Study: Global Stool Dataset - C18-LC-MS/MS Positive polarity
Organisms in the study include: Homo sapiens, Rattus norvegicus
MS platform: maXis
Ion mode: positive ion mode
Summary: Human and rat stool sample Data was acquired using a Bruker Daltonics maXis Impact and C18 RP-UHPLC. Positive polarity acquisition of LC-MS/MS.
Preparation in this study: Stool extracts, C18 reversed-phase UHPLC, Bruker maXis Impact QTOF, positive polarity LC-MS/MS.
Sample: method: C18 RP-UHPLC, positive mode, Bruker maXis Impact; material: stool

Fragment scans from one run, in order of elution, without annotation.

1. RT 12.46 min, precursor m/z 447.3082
mz,intensity
46.020,101
98.096,97
121.065,116
150.850,104
165.090,189
249.199,130
279.215,120
343.288,108
387.286,189
447.311,999

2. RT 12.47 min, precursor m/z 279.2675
mz,intensity
91.055,133
111.961,129
149.022,999
150.032,130
155.108,119
178.096,129
186.131,181
234.124,222
235.132,154
249.156,167

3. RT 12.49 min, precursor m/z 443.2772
mz,intensity
133.101,453
135.117,458
136.119,519
160.051,441
165.090,552
203.178,497
255.212,541
287.269,519
441.327,729
443.274,999

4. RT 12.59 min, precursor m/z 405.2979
mz,intensity
135.119,60
266.993,69
271.215,60
287.197,57
300.230,64
345.281,85
360.323,517
361.328,233
403.250,76
405.298,999

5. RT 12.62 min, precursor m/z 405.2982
mz,intensity
110.103,115
147.115,104
241.159,110
323.295,142
360.322,793
361.325,259
403.170,107
403.244,148
403.316,182
405.297,999

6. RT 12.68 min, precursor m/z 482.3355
mz,intensity
107.079,135
123.121,145
155.006,133
165.023,139
250.978,151
319.260,355
326.973,172
343.216,149
363.078,153
482.335,999

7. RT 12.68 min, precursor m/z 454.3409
mz,intensity
115.976,107
172.048,377
184.070,104
190.066,104
212.158,102
243.182,104
305.284,205
306.281,127
365.206,101
454.341,999

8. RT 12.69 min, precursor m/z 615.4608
mz,intensity
152.061,126
205.118,124
206.941,129
317.209,155
327.239,132
337.243,141
358.061,123
612.505,144
613.441,539
615.458,999

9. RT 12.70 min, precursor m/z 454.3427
mz,intensity
110.064,69
131.976,63
136.120,62
151.077,62
159.017,62
172.044,138
179.007,71
305.283,128
367.265,66
454.341,999

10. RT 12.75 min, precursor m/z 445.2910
mz,intensity
120.092,119
165.098,139
183.174,134
221.986,136
304.304,128
378.251,128
385.275,221
426.413,124
443.318,163
445.294,999

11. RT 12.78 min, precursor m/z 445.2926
mz,intensity
161.137,113
166.092,128
170.993,110
189.051,117
200.059,113
241.122,125
327.250,128
385.273,135
443.316,223
445.291,999

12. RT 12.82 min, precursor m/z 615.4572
mz,intensity
120.157,102
123.121,102
162.016,104
274.140,107
322.717,123
415.241,109
481.265,106
613.373,182
613.437,182
615.457,999

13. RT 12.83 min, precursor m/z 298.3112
mz,intensity
88.877,100
95.090,76
102.090,81
107.063,83
116.111,92
149.100,94
169.046,76
204.894,84
234.906,90
298.311,999

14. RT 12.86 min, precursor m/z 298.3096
mz,intensity
102.093,102
116.106,103
186.205,123
230.881,128
231.906,107
252.176,111
256.271,200
257.241,110
296.297,107
298.311,999

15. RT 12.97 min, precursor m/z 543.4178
mz,intensity
109.100,103
129.137,112
144.079,92
155.101,116
305.303,94
313.242,95
406.313,99
416.355,110
541.397,205
543.420,999

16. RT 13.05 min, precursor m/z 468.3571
mz,intensity
114.980,120
154.994,113
156.008,108
181.058,108
184.884,111
186.062,299
261.217,122
305.277,159
317.010,110
468.359,999

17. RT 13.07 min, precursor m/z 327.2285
mz,intensity
95.084,86
109.101,132
115.963,150
149.135,86
165.111,98
172.107,84
215.880,81
217.884,97
325.205,86
327.230,999

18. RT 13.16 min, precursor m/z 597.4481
mz,intensity
195.097,92
247.122,111
279.233,143
316.201,388
317.204,233
318.215,185
318.268,98
595.353,117
595.433,963
597.449,999

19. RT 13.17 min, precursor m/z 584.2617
mz,intensity
269.099,53
271.110,56
286.130,192
287.137,82
297.124,82
299.138,999
300.140,208
301.148,69
523.231,45
584.265,61

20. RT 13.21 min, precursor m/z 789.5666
mz,intensity
118.092,45
186.126,41
262.133,42
339.281,57
397.272,84
398.276,61
415.278,123
416.280,48
641.329,55
789.564,999

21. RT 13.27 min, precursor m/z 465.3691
mz,intensity
137.090,183
178.977,202
185.014,274
201.002,260
286.755,208
305.151,219
359.212,224
377.210,199
463.349,296
465.367,999

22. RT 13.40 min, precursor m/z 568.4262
mz,intensity
119.086,494
145.100,715
147.118,632
157.099,914
173.129,521
189.129,537
195.115,659
197.131,999
211.145,882
476.366,598

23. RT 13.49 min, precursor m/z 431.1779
mz,intensity
95.087,102
151.074,213
152.082,128
163.113,117
164.084,158
189.090,97
191.105,539
415.146,133
416.147,127
431.179,999

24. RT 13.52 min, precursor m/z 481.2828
mz,intensity
123.110,99
163.911,99
186.105,99
209.085,97
216.017,97
256.930,111
283.091,115
352.042,109
411.051,102
481.284,999

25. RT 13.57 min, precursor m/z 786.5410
mz,intensity
117.091,139
175.133,104
186.124,159
389.250,97
447.292,145
505.333,141
506.343,124
563.371,101
621.429,177
786.540,999

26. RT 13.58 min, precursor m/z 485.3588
mz,intensity
118.085,89
130.070,93
131.048,104
136.028,96
140.141,98
175.076,97
176.035,101
205.121,94
348.129,97
485.363,999

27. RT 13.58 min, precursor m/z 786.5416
mz,intensity
117.094,72
157.105,81
175.132,72
248.164,60
389.257,80
399.891,58
505.334,85
563.372,57
621.420,68
786.538,999

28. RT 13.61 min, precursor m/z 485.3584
mz,intensity
96.088,64
143.191,73
173.074,62
291.209,68
395.234,62
402.320,62
403.229,64
479.521,71
483.386,73
485.360,999

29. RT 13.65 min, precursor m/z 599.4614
mz,intensity
209.114,125
306.318,117
318.215,161
321.243,134
438.345,117
579.408,125
596.384,137
596.460,149
597.448,999
599.465,514

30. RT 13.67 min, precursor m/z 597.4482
mz,intensity
116.053,368
158.964,358
182.073,398
321.238,467
327.221,537
390.899,368
595.398,452
595.420,567
595.465,701
597.451,999
